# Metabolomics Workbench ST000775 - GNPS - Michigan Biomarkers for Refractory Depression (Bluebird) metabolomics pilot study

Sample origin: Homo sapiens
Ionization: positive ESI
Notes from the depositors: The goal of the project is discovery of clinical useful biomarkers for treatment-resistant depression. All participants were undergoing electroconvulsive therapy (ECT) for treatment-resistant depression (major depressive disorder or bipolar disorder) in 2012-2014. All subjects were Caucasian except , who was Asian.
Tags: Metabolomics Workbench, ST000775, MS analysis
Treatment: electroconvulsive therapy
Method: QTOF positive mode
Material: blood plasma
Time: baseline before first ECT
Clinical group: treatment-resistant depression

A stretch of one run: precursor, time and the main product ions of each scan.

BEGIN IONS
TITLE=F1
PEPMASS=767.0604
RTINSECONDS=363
146.9835 17
162.9558 5
184.0728 46
561.4866 14
562.4715 8
562.4957 6
568.4979 9
583.4723 57
584.4712 48
599.4948 9
621.4806 18
621.5103 7
625.5115 14
625.5448 6
626.5003 13
692.4821 10
692.5114 13
707.4678 49
707.4954 5
708.4653 100
708.5203 5
708.5565 15
709.5323 6
728.4965 9
729.5526 8
729.5914 56
730.5978 6
733.5573 6
745.4810 16
746.4955 7
749.5178 7
751.5727 71
751.6235 8
752.5468 8
758.5864 6
767.0669 15
END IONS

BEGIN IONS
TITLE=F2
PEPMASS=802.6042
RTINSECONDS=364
184.0733 17
219.1754 4
619.4656 11
743.4568 13
744.5515 100
END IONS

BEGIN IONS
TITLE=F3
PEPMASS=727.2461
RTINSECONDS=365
184.0762 11
522.5096 6
543.4901 18
544.4985 41
585.4844 4
585.5186 5
586.4931 38
586.5214 5
667.4683 17
667.5058 5
668.4527 10
668.4991 100
692.4718 3
709.5624 4
725.2886 3
725.5703 11
END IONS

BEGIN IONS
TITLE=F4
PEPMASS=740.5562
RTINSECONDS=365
184.0737 11
557.5105 2
599.5034 60
681.4979 4
740.5494 100
END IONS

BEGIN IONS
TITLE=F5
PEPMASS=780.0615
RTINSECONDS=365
184.0740 100
596.4721 11
597.4803 4
621.4867 4
695.4682 3
696.4672 3
720.4664 8
721.4601 3
745.4713 3
754.5397 23
755.5388 19
END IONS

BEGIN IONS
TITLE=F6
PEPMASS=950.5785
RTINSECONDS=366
184.0737 11
756.5517 100
782.5795 6
950.5807 30
END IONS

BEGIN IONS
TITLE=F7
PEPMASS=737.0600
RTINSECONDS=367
86.0968 2
86.1067 1
125.0025 1
184.0746 21
185.0754 9
186.0795 9
187.0819 6
476.3102 4
478.3932 1
522.5288 6
523.5062 1
523.5269 3
548.5557 2
549.4948 1
556.4942 1
638.2566 2
680.5038 2
684.4470 1
707.5284 9
708.4656 4
737.0543 100
END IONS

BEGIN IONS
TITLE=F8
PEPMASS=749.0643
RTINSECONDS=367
184.0769 14
185.0697 2
330.9905 8
528.5154 21
546.5131 11
546.5344 12
547.5314 18
708.4863 8
719.5332 38
743.6105 16
749.0569 100
END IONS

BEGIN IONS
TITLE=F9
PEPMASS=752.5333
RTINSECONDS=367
184.0739 50
476.3152 9
478.3369 10
479.3238 3
479.3456 6
526.3475 7
529.5118 8
549.5061 5
568.4882 7
568.5059 9
568.5422 7
569.5126 77
623.9078 3
624.4092 4
692.5124 5
693.4999 100
END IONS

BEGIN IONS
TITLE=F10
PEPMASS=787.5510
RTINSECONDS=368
184.0738 36
185.0763 7
186.0777 4
549.4805 5
571.4632 7
708.4901 3
727.5565 10
728.4589 7
729.5910 100
754.5247 6
END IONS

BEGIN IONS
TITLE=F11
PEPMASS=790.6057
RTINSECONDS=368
184.0742 17
369.3522 7
732.5510 100
790.6030 16
END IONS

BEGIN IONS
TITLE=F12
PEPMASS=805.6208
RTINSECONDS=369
146.9828 1
184.0737 30
600.5031 1
621.4811 2
622.4886 10
645.4913 1
745.4838 1
746.4778 10
782.5677 5
787.5933 1
805.6093 100
END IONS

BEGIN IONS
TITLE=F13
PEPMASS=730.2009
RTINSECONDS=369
184.0738 100
185.0766 11
712.5804 4
END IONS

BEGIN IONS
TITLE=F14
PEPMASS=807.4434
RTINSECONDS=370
86.0982 4
125.0006 9
184.0740 100
184.9639 6
185.0768 35
497.3408 3
804.9844 18
END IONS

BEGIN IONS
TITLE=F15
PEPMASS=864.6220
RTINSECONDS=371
184.0744 12
806.5651 100
864.6192 12
END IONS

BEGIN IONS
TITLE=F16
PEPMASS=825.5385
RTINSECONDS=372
125.0036 1
184.0731 10
367.1874 2
386.0310 1
419.2396 1
463.3214 1
478.3296 15
479.3257 1
514.2832 1
526.3271 1
539.7761 1
550.3298 17
551.3605 1
569.3066 1
623.4956 7
661.4207 1
697.4116 5
697.4379 1
697.9382 1
712.2725 1
766.5648 1
767.5693 5
767.5951 1
772.5331 1
785.4238 1
785.4695 1
787.4502 1
805.5630 1
806.5726 7
807.5582 2
807.5863 1
808.5685 2
809.5776 1
810.5799 1
823.3613 1
825.5417 100
END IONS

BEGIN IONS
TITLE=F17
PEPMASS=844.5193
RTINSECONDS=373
162.9574 1
184.0742 3
185.0754 1
186.0778 1
627.5256 1
627.5468 1
628.5342 5
645.4901 2
645.5303 1
661.4522 1
661.4745 1
769.4681 1
769.5059 1
783.5711 1
785.4527 21
785.5556 2
785.5757 3
785.6102 1
786.5873 18
828.5431 1
844.5236 100
END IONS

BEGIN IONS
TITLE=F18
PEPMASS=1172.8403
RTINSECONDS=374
184.0724 8
758.5710 15
759.5697 5
780.5504 12
781.5580 7
782.5684 100
783.5720 10
804.5480 26
805.5532 15
806.5709 8
1172.8401 15
END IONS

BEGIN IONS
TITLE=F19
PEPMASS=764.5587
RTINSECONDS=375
184.0723 15
496.3343 3
579.5309 54
623.5005 100
758.5653 15
END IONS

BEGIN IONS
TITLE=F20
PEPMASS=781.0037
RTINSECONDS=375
146.9811 7
184.0734 98
185.0772 15
186.0756 7
575.4963 11
597.4827 39
598.4843 13
621.4833 4
721.4774 50
722.4819 17
758.5613 55
759.5694 100
760.5731 98
761.5774 52
762.5763 14
END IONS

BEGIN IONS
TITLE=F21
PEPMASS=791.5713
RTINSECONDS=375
184.0732 30
782.5683 100
783.5706 84
784.5777 5
791.5765 6
END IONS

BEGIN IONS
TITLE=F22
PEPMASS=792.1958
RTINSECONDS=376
184.0730 30
185.0771 3
758.5660 4
759.5646 3
782.5677 61
783.5714 100
784.5743 59
785.5754 4
END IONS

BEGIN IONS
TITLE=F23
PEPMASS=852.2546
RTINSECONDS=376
207.0332 3
221.0860 5
222.0901 3
223.0534 3
269.0013 2
282.0490 3
283.0382 7
283.0525 2
297.0816 4
326.9690 4
341.0211 6
343.0180 6
355.0718 40
356.0628 9
356.0790 5
357.0534 5
357.0694 18
357.0894 3
371.0895 13
371.1241 4
372.0876 2
372.0962 7
373.1069 14
429.0940 5
430.1157 5
431.0983 6
445.1126 9
446.1126 6
447.1142 22
552.3570 4
624.4835 5
624.5116 4
817.2169 17
817.2617 3
835.6550 2
852.2607 100
END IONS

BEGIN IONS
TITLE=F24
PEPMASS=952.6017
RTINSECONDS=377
184.0730 10
758.5688 100
952.5945 24
END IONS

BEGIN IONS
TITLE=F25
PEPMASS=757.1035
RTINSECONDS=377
86.0984 8
124.9986 4
184.0749 100
185.0778 8
502.3349 4
733.5401 7
END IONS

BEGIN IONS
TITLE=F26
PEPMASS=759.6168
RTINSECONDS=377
86.0982 5
125.0007 12
184.0734 100
184.8510 5
184.8652 3
184.9626 8
185.0756 39
496.3365 4
497.3431 6
576.5042 4
757.1402 24
END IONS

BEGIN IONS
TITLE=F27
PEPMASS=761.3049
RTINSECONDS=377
125.0003 4
184.0741 100
185.0771 43
186.0782 31
187.0811 4
759.1335 5
END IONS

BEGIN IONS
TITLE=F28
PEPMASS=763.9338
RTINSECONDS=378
184.0748 9
185.0788 6
186.0774 7
579.5323 19
623.5026 100
END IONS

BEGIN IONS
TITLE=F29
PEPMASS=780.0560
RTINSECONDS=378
184.0743 58
185.0764 7
575.5050 3
597.4806 11
721.4783 16
758.5690 71
759.5726 100
760.5762 52
END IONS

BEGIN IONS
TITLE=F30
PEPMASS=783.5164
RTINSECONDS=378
86.0982 4
125.0006 8
184.0742 100
184.9639 6
185.0765 38
497.3407 3
781.0640 16
END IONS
